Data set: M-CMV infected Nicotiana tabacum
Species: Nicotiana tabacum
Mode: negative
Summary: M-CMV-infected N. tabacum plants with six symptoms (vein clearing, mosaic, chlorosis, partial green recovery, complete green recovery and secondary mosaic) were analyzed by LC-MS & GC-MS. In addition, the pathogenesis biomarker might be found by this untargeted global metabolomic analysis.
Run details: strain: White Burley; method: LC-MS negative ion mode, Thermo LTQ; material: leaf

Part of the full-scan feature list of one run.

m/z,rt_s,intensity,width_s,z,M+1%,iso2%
310.2,241,7.2e2,3,-,-,-
412.6,241,7.1e2,3,-,-,-
889.3,241,6.5e2,2,-,-,-
474.4,241,2.4e3,3,1,32,-
424.4,241,1.4e3,2,-,-,-
291.3,241,7.1e2,4,-,-,-
479.2,241,6.1e2,7,-,-,-
88.1,242,1.8e3,7,-,-,-
407.3,242,6.0e2,5,-,-,-
836.5,242,5.4e2,4,-,-,-
417.1,242,5.1e2,8,-,-,-
827.6,242,2.8e3,3,-,-,-
673.3,242,2.6e3,2,1,39,21
491.4,242,1.7e3,4,-,-,-
577.4,242,9.5e2,5,1,34,-
451.3,242,8.0e2,3,-,-,-
484.5,242,5.9e2,9,-,-,-
492.5,243,9.5e2,5,-,-,-
657.3,243,7.2e2,9,-,-,-
446.9,243,5.7e2,3,-,-,-
265.1,243,3.2e3,4,1,21,-
395.3,243,2.1e3,2,-,-,-
315.2,243,9.6e2,8,-,-,-
564.3,243,7.8e2,7,-,-,-
418.7,243,5.3e2,6,-,-,-
701.6,243,5.3e2,8,-,-,-
326.2,244,1.6e3,3,-,-,-
264.3,244,1.4e3,5,-,-,-
348.1,244,8.0e2,4,-,-,-
440.3,244,7.3e2,5,-,-,-
490.4,244,6.8e2,17,-,-,-
516.4,244,5.1e2,8,-,-,-
273.1,244,1.7e3,5,-,-,-
120.1,244,1.1e3,19,-,-,-
348.6,244,9.9e2,5,-,-,-
651.4,244,8.1e2,4,1,63,-
490.7,244,7.5e2,6,-,-,-
453.4,244,6.6e2,8,-,-,-
293.2,244,5.9e2,10,-,-,-
366.2,244,5.4e2,12,-,-,-
271.1,245,2.7e3,5,1,31,-
323.2,245,1.0e3,14,-,-,-
357.2,245,9.8e2,3,-,-,-
314.2,245,7.9e2,5,-,-,-
340.3,245,7.5e2,3,-,-,-
303.2,245,7.4e2,3,-,-,-
298.2,245,7.4e2,10,-,-,-
282.2,245,6.9e2,4,-,-,-
338.4,245,6.4e2,5,-,-,-
769.5,245,5.6e2,3,-,-,-
461.3,245,5.3e2,4,-,-,-
470.4,245,1.9e3,7,1,42,-
281.1,245,1.7e3,5,-,-,-
759.3,245,1.6e3,2,1,66,21
715.1,245,1.4e3,4,-,-,-
335.1,245,7.3e2,5,-,-,-
399.2,245,6.6e2,8,-,-,-
541.3,245,6.5e2,4,-,-,-
463.1,245,5.6e2,5,-,-,-
206.2,246,7.4e2,4,-,-,-
379.1,246,5.3e2,7,-,-,-
494.7,246,6.5e2,3,-,-,-
294.2,247,1.4e3,3,-,-,-
356.8,247,1.0e3,10,-,-,-
425.2,247,6.9e2,2,-,-,-
439.2,247,5.8e2,3,-,-,-
565.3,247,5.6e2,5,-,-,-
579.3,247,5.5e2,12,-,-,-
525.1,247,5.3e2,8,-,-,-
400.2,247,5.2e2,8,-,-,-
239.0,247,1.0e3,26,-,-,-
473.4,247,1.0e3,5,-,-,-
587.0,247,9.7e2,2,-,-,-
319.5,247,7.2e2,8,-,-,-
691.3,247,7.0e2,5,1,64,-
381.2,247,5.2e2,8,-,-,-
478.1,248,1.8e3,2,1,40,-
345.2,248,1.3e3,4,-,-,-
311.2,248,1.1e3,2,-,-,-
712.5,248,9.7e2,6,1,68,-
480.1,248,9.1e2,2,-,-,-
635.4,248,7.8e2,3,-,-,-
493.3,248,7.2e2,4,-,-,-
413.0,248,7.2e2,7,-,-,-
342.3,248,5.6e2,4,-,-,-
509.2,248,5.4e2,9,-,-,-
392.9,248,5.3e2,4,-,-,-
263.2,248,1.3e3,2,-,-,-
447.4,248,1.2e3,5,-,-,-
372.5,248,9.0e2,2,-,-,-
216.9,248,6.2e2,3,-,-,-
426.6,248,5.7e2,3,-,-,-
202.0,248,5.2e2,2,-,-,-
472.4,249,3.6e3,4,-,-,-
849.4,249,3.4e3,2,-,-,-
205.1,249,2.0e3,4,-,-,-
447.2,249,1.6e3,2,-,-,-
261.1,249,8.2e2,2,-,-,-
537.6,249,7.5e2,2,-,-,-
872.5,249,7.3e2,4,-,-,-
843.8,249,7.0e2,3,-,-,-
315.7,249,6.9e2,7,-,-,-
865.1,249,6.5e2,3,-,-,-
344.3,249,6.2e2,3,-,-,-
289.1,249,5.7e2,1,-,-,-
737.4,249,5.4e2,5,-,-,-
317.2,249,4.3e3,2,-,-,-
218.0,249,1.2e3,2,-,-,-
259.1,249,8.6e2,2,-,-,-
530.2,249,8.1e2,2,-,-,-
663.3,249,7.5e2,3,-,-,-
842.3,249,7.4e2,2,-,-,-
203.2,249,2.2e3,2,-,-,-
182.1,249,1.8e3,22,-,-,-
843.3,249,1.0e3,4,-,-,-
867.5,249,7.8e2,2,-,-,-
365.1,250,3.6e3,2,-,-,-
390.1,250,3.0e3,2,-,-,-
424.2,250,2.9e3,2,-,-,-
297.4,250,2.8e3,3,-,-,-
154.3,250,2.3e3,3,-,-,-
699.6,250,1.5e3,4,1,51,-
296.5,250,1.1e3,2,-,-,-
663.6,250,9.4e2,3,-,-,-
652.9,250,7.1e2,8,-,-,-
716.7,250,5.2e2,6,-,-,-
254.5,250,2.3e3,12,-,-,-
433.0,250,1.5e3,2,1,33,-
389.3,250,1.3e3,5,-,-,-
295.6,250,1.1e3,1,-,-,-
721.1,250,7.5e2,4,-,-,-
393.7,250,6.7e2,7,-,-,-
723.3,250,5.5e2,1,-,-,-
944.0,251,8.8e2,6,-,-,-
455.2,251,7.4e2,7,-,-,-
469.4,251,7.2e2,2,-,-,-
517.2,251,6.7e2,7,-,-,-
714.9,251,6.6e2,4,-,-,-
462.6,251,5.1e2,5,-,-,-
280.4,251,5.1e2,6,-,-,-
323.2,251,2.3e3,3,-,-,-
489.3,251,2.0e3,2,1,27,-
529.1,251,1.9e3,2,-,-,-
275.3,251,1.5e3,2,-,-,-
405.4,251,1.2e3,3,-,-,-
485.1,251,6.9e2,15,-,-,-
410.2,251,5.8e2,6,-,-,-
386.2,251,5.2e2,3,-,-,-
429.1,251,5.2e2,8,-,-,-
120.3,252,9.6e2,4,-,-,-
871.2,252,7.5e2,2,-,-,-
494.6,252,5.2e2,4,-,-,-
764.7,252,5.1e2,3,-,-,-
847.0,252,1.8e3,4,-,-,-
533.2,252,7.0e2,6,-,-,-
381.2,252,6.6e2,2,-,-,-
812.5,252,6.1e2,4,-,-,-
477.4,252,5.7e2,12,-,-,-
347.1,252,5.5e2,11,-,-,-
301.3,252,5.3e2,5,-,-,-
321.2,253,5.2e3,3,1,18,-
427.3,253,1.7e3,2,1,39,-
400.6,253,6.3e2,3,-,-,-
440.7,253,6.5e2,5,-,-,-
421.4,253,5.9e2,7,-,-,-
501.4,253,5.6e2,5,-,-,-
480.3,253,5.6e2,3,-,-,-
467.3,254,9.9e2,3,-,-,-
607.1,254,5.2e2,3,-,-,-
534.4,254,5.2e2,3,-,-,-
474.2,254,2.0e3,3,1,31,-
333.3,254,1.9e3,2,-,-,-
476.2,254,1.0e3,4,-,-,-
819.5,254,9.2e2,3,-,-,-
376.2,254,7.2e2,13,-,-,-
968.9,254,6.6e2,3,-,-,-
417.2,254,5.9e2,14,-,-,-
371.1,255,1.4e3,3,-,-,-
403.2,255,1.2e3,2,-,-,-
228.2,255,1.0e3,23,-,-,-
603.3,255,6.3e2,6,-,-,-
404.3,255,6.2e2,11,-,-,-
661.4,255,5.3e2,4,-,-,-
679.1,255,5.1e2,9,-,-,-
628.8,255,5.1e2,6,-,-,-
88.2,255,2.9e3,32,-,-,-
236.1,255,2.7e3,2,-,-,-
325.2,255,2.2e3,4,-,-,-
356.4,255,2.1e3,3,-,-,-
195.1,255,1.1e3,3,-,-,-
319.6,255,9.9e2,5,-,-,-
341.0,255,9.4e2,2,-,-,-
491.3,255,7.5e2,7,-,-,-
673.3,255,6.0e2,2,-,-,-
699.2,255,6.0e2,2,-,-,-
492.9,255,5.8e2,4,-,-,-
362.5,255,5.7e2,5,-,-,-
468.4,255,5.4e2,6,-,-,-
552.4,255,5.3e2,2,-,-,-
144.2,256,2.3e3,8,-,-,-
